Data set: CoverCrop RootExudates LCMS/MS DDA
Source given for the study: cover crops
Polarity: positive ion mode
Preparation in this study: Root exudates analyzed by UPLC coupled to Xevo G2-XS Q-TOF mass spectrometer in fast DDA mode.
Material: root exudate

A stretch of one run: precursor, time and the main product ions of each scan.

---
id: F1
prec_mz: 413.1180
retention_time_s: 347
msms:
  114.0914: 118
  123.0917: 48
  149.0244: 999
  150.0290: 87
  167.0895: 62
  207.0664: 690
  281.1543: 49
  297.0398: 120
  315.1596: 52
  373.1933: 99

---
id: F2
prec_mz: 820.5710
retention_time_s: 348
msms:
  341.2652: 25
  634.4556: 15
  698.4984: 12
  713.3474: 17
  748.5339: 13
  748.5553: 13
  755.0311: 23
  811.5709: 12
  812.0686: 15
  820.5733: 999

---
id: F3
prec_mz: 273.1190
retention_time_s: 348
msms:
  105.0712: 71
  155.0841: 150
  161.0608: 50
  173.0960: 121
  175.0766: 61
  189.0556: 999
  190.0576: 67
  217.0857: 149
  218.0929: 51
  237.1274: 68

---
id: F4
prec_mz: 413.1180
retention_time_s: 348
msms:
  114.0932: 96
  123.0985: 90
  149.0239: 999
  149.0730: 141
  167.0840: 115
  189.0534: 130
  207.0649: 359
  207.0763: 89
  297.0370: 181
  373.2055: 123

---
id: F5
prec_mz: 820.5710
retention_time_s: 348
msms:
  398.7938: 13
  489.2090: 14
  554.5599: 12
  632.4548: 12
  700.0391: 13
  748.0419: 13
  803.3657: 12
  811.0823: 14
  811.5655: 79
  820.5721: 999

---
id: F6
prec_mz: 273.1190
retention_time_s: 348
msms:
  131.0866: 55
  155.0878: 134
  161.0695: 55
  173.0959: 233
  175.0720: 59
  175.0818: 63
  189.0546: 999
  190.0589: 63
  217.0853: 212
  237.1292: 68

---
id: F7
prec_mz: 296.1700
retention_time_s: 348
msms:
  196.1123: 130
  208.1140: 492
  211.1119: 220
  213.1134: 117
  214.1011: 839
  222.1256: 145
  226.1245: 999
  240.1395: 269
  278.1824: 82
  278.1922: 226

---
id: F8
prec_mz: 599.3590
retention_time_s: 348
msms:
  80.0529: 51
  89.0589: 325
  124.0791: 77
  133.0862: 999
  155.0982: 195
  175.0999: 80
  177.1131: 634
  199.1295: 99
  221.1370: 259
  397.2501: 48

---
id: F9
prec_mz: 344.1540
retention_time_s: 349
msms:
  211.0981: 51
  224.1067: 57
  230.0834: 77
  238.1281: 49
  280.1711: 253
  298.1810: 999
  299.1798: 104
  309.1747: 54
  326.1717: 187
  326.1856: 154

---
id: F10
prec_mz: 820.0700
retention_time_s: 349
msms:
  434.0606: 11
  505.2460: 17
  518.3784: 14
  627.2421: 11
  643.9805: 12
  690.9899: 14
  722.3615: 13
  748.0378: 18
  811.0760: 37
  820.0696: 999

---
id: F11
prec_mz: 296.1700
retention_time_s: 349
msms:
  196.1176: 147
  208.1113: 304
  208.1218: 105
  211.1118: 218
  214.0991: 999
  222.1285: 139
  226.1233: 661
  227.1295: 126
  240.1400: 157
  278.1900: 163

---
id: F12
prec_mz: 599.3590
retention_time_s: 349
msms:
  89.0600: 444
  102.0671: 100
  124.0806: 184
  133.0857: 999
  134.0927: 135
  146.0941: 99
  155.0994: 214
  177.1122: 574
  199.1240: 124
  221.1370: 187

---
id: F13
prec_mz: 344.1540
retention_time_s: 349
msms:
  211.0961: 109
  262.1082: 42
  280.1708: 440
  281.1732: 64
  298.1807: 999
  299.1755: 71
  299.1879: 64
  308.1658: 127
  326.1811: 340
  327.1779: 44

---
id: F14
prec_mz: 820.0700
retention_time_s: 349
msms:
  421.5013: 19
  634.4401: 40
  690.4103: 20
  702.2965: 19
  772.5494: 32
  781.3553: 19
  798.5670: 20
  811.0711: 43
  811.5800: 22
  820.0737: 999

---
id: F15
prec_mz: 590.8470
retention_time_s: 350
msms:
  89.0647: 501
  102.0660: 272
  124.0793: 173
  133.0874: 999
  155.1035: 289
  175.0941: 125
  177.1117: 449
  177.1202: 115
  265.0600: 109
  522.0788: 121

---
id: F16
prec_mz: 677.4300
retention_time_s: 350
msms:
  173.1355: 150
  201.1136: 303
  202.1198: 229
  287.1781: 138
  351.1564: 999
  548.4079: 155
  549.4036: 308
  605.9496: 228
  606.4406: 148
  668.9885: 176

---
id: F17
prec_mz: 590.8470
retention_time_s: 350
msms:
  133.0873: 999
  177.1127: 771
  177.1223: 373
  197.1113: 321
  199.1412: 271
  267.1351: 253
  279.2064: 275
  344.2502: 237
  540.9692: 219
  547.7368: 213

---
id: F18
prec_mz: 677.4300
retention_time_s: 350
msms:
  318.1659: 452
  319.2177: 431
  351.1595: 999
  480.2076: 438
  548.9174: 349
  590.8782: 493
  605.9531: 669
  668.9651: 410
  669.4828: 493
  669.9920: 500

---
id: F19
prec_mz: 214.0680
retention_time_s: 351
msms:
  128.0633: 45
  171.0780: 50
  184.0519: 34
  185.0605: 123
  185.0953: 63
  186.1012: 37
  199.0752: 999
  200.0823: 534

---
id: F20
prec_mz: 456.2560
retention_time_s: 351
msms:
  103.0395: 999
  103.0449: 313
  131.0718: 191
  169.1204: 328
  235.1210: 118
  241.1061: 98
  279.1448: 158
  341.1745: 107
  369.1399: 137
  415.1637: 105

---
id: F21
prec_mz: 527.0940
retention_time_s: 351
msms:
  133.1038: 49
  266.2988: 90
  321.0956: 740
  321.1123: 110
  335.0721: 45
  353.1354: 51
  381.1519: 60
  399.7011: 57
  469.1137: 999
  470.1107: 151

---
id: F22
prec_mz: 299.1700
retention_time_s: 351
msms:
  117.0707: 585
  129.0734: 290
  131.0858: 298
  143.0870: 357
  145.0679: 620
  159.0789: 999
  173.0600: 296
  207.0829: 312
  211.1132: 281
  251.1472: 700

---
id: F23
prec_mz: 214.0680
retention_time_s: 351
msms:
  128.0619: 41
  171.0815: 64
  184.0528: 34
  185.0595: 150
  185.0963: 87
  197.0964: 33
  199.0755: 999
  200.0828: 617

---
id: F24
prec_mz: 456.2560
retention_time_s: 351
msms:
  103.0374: 576
  169.1245: 443
  229.0634: 273
  297.1945: 179
  325.0741: 166
  325.1523: 371
  369.1395: 999
  370.1627: 176
  438.2904: 176
  456.2599: 307

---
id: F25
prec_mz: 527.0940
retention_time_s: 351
msms:
  192.1104: 62
  234.0484: 67
  247.0407: 78
  274.1566: 68
  321.0965: 694
  322.1026: 96
  353.1282: 83
  381.1515: 226
  469.1129: 999
  470.1128: 174

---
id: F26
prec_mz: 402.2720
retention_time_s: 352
msms:
  95.0856: 118
  149.0249: 309
  207.0668: 999
  229.0453: 429
  229.0571: 364
  229.2023: 220
  230.1951: 117
  275.2011: 537
  384.2842: 525
  384.3015: 367

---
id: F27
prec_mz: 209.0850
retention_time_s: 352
msms:
  91.0576: 218
  105.0712: 201
  152.0611: 841
  153.0697: 999
  165.0719: 698
  166.0824: 342
  179.0859: 258
  180.0934: 171
  194.0821: 327
  195.1038: 175

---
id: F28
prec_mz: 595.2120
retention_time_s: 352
msms:
  309.1107: 999
  310.1114: 109
  310.1293: 35
  531.3018: 35
  583.4552: 37

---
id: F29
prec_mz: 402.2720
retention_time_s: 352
msms:
  95.0898: 113
  149.0237: 640
  171.0050: 297
  207.0660: 609
  229.0492: 999
  229.1957: 92
  275.2041: 171
  328.1931: 58
  345.1970: 48
  384.2953: 77

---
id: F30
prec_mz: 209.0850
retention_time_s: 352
msms:
  152.0593: 675
  152.0664: 616
  153.0685: 575
  153.0776: 349
  165.0713: 999
  166.0772: 261
  179.0882: 695
  193.0751: 144
  194.0711: 177
  194.1077: 145

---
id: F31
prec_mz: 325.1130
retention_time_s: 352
msms:
  124.1146: 38
  152.1067: 38
  210.0928: 121
  211.1002: 248
  212.1034: 42
  212.1142: 36
  243.0916: 263
  280.1704: 999
  308.1660: 104
  308.1808: 31

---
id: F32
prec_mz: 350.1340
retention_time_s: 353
msms:
  93.0676: 73
  149.0229: 101
  209.1795: 82
  211.1535: 72
  269.1915: 92
  275.2034: 77
  292.1635: 72
  293.1776: 226
  309.1127: 999
  310.1127: 325

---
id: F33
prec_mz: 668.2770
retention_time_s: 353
msms:
  295.1700: 999
  296.1740: 184

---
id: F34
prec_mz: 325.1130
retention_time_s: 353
msms:
  210.0925: 110
  211.1003: 237
  212.1057: 62
  243.0897: 255
  280.1695: 999
  308.1676: 110

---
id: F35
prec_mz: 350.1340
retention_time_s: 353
msms:
  121.1006: 259
  147.1172: 174
  149.0251: 256
  165.0910: 149
  249.1479: 165
  257.2132: 248
  277.1302: 198
  309.1166: 999
  309.1609: 171
  310.1787: 215

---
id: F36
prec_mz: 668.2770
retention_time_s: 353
msms:
  184.1734: 35
  295.1689: 999
  296.1749: 229
  337.2029: 46
  338.2087: 64
  339.2058: 34
  585.4251: 37
  650.4853: 71

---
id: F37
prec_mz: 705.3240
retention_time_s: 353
msms:
  192.0765: 39
  330.1568: 32
  375.1563: 999
  376.1513: 55
  376.1656: 38
  388.1732: 33
  403.1036: 39
  529.2056: 173
  530.2010: 56
  560.0114: 39

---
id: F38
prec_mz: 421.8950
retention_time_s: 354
msms:
  89.0609: 598
  102.0697: 461
  133.0851: 790
  144.0706: 395
  148.1244: 389
  149.0217: 353
  177.1097: 424
  240.1184: 484
  294.1869: 551
  405.1887: 999

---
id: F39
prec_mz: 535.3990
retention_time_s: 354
msms:
  224.1898: 749
  241.1941: 736
  294.1975: 907
  327.1265: 985
  340.2706: 736
  436.2840: 670
  477.2035: 893
  492.3655: 670
  518.3539: 999
  519.0801: 893

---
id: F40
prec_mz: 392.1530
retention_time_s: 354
msms:
  72.0824: 664
  187.1583: 506
  191.0678: 537
  209.0869: 474
  331.1577: 482
  334.1421: 687
  340.2358: 999
  358.2354: 474
  375.2795: 593
  378.1555: 542

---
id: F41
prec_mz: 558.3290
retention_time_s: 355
msms:
  133.0868: 50
  215.1283: 999
  216.1304: 72
  259.1558: 165
  303.1805: 185
  303.1938: 50
  304.1884: 50
  347.2024: 50
  347.2179: 40

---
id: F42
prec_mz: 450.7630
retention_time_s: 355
msms:
  89.0607: 229
  114.0928: 193
  133.0803: 148
  133.0893: 296
  195.1061: 113
  277.1824: 999
  277.2038: 127
  278.1885: 139
  381.1968: 145
  435.2669: 145

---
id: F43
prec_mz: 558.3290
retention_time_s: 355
msms:
  133.0881: 32
  215.1281: 999
  216.1343: 66
  259.1536: 229
  303.1779: 160
  347.2089: 67
  391.2341: 36
  523.3077: 42

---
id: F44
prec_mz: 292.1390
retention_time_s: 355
msms:
  262.1266: 45
  277.1486: 999
  278.1508: 127

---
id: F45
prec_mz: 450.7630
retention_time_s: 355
msms:
  133.0860: 104
  149.0254: 43
  208.1122: 85
  277.1845: 999
  278.1829: 77
  326.2862: 56
  370.1884: 45
  381.1820: 218
  395.2104: 94
  435.2608: 121

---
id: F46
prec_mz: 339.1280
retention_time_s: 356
msms:
  95.0930: 96
  114.0936: 87
  193.0995: 85
  210.1340: 72
  236.1296: 139
  236.1379: 220
  249.1455: 80
  295.1821: 79
  321.1966: 999
  322.2018: 218

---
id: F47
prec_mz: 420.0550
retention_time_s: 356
msms:
  195.1086: 41
  196.1130: 999
  197.1146: 96
  208.1181: 39
  236.1445: 81
  250.1586: 86
  265.1856: 111
  292.1747: 106
  293.1782: 563
  294.1897: 58

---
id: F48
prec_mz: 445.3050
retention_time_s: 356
msms:
  100.1142: 288
  114.0922: 999
  121.1096: 125
  196.1748: 206
  209.1696: 253
  210.1514: 286
  268.2124: 130
  268.7129: 154
  302.1966: 131
  310.9265: 216

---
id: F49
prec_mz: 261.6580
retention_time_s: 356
msms:
  128.0613: 899
  129.0680: 999
  141.0724: 513
  142.0748: 564
  143.0859: 840
  156.0984: 463
  171.1162: 652
  197.0945: 456
  216.0973: 458
  247.1468: 443

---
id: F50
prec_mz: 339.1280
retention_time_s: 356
msms:
  208.1148: 157
  221.1043: 104
  236.1311: 209
  237.1348: 128
  254.1734: 107
  279.1967: 108
  295.1932: 999
  321.1964: 808
  322.1967: 144
  324.1973: 280

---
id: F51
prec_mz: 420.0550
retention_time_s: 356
msms:
  195.1068: 64
  196.1123: 999
  197.1172: 170
  208.1129: 46
  236.1408: 61
  250.1650: 110
  265.1842: 98
  292.1692: 72
  293.1788: 739
  294.1836: 112

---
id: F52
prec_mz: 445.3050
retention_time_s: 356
msms:
  114.0879: 390
  114.0946: 999
  196.1706: 343
  209.1699: 276
  213.1949: 203
  227.1721: 263
  268.2191: 323
  283.2390: 288
  323.2460: 297
  333.2770: 190

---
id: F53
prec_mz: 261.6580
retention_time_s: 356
msms:
  143.0879: 727
  144.0931: 681
  145.1029: 445
  151.1364: 633
  156.0908: 954
  157.0985: 999
  161.1154: 701
  171.1133: 717
  197.1011: 408
  232.1180: 607

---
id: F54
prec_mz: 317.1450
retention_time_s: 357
msms:
  143.0839: 154
  156.0919: 131
  171.1181: 374
  189.0573: 190
  189.0921: 999
  203.1063: 387
  213.0933: 403
  215.1081: 631
  243.1055: 155
  281.1569: 167

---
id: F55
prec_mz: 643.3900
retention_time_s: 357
msms:
  89.0606: 404
  102.0679: 84
  133.0867: 999
  155.0998: 371
  177.1114: 495
  177.1210: 297
  199.1259: 159
  221.1352: 126
  221.1443: 116
  265.1653: 108

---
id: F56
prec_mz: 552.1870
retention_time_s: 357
msms:
  89.0601: 82
  133.0854: 50
  149.0237: 999
  150.0247: 35
  193.0503: 382
  237.0733: 147
  237.0855: 76
  281.1029: 514
  282.1024: 113
  473.1493: 105

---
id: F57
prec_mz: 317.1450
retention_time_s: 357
msms:
  171.0820: 217
  171.1150: 260
  185.0960: 245
  189.0547: 235
  189.0929: 999
  203.1085: 265
  215.1083: 522
  243.1091: 228
  263.1420: 422
  281.1537: 482

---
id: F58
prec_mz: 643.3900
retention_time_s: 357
msms:
  89.0586: 290
  89.0638: 95
  124.0805: 73
  131.0692: 64
  133.0874: 999
  155.0983: 140
  177.1128: 457
  199.1252: 176
  221.1375: 279
  353.2212: 65

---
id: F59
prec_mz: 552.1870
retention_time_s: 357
msms:
  89.0604: 44
  149.0241: 999
  150.0309: 40
  193.0513: 358
  237.0763: 191
  281.1025: 518
  282.1061: 72
  473.1457: 49

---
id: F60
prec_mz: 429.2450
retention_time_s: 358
msms:
  102.0670: 376
  115.0597: 260
  149.0215: 999
  149.0316: 622
  207.0711: 357
  297.0367: 387
  341.0634: 260
  341.0801: 231
  411.3085: 246
  414.2546: 250
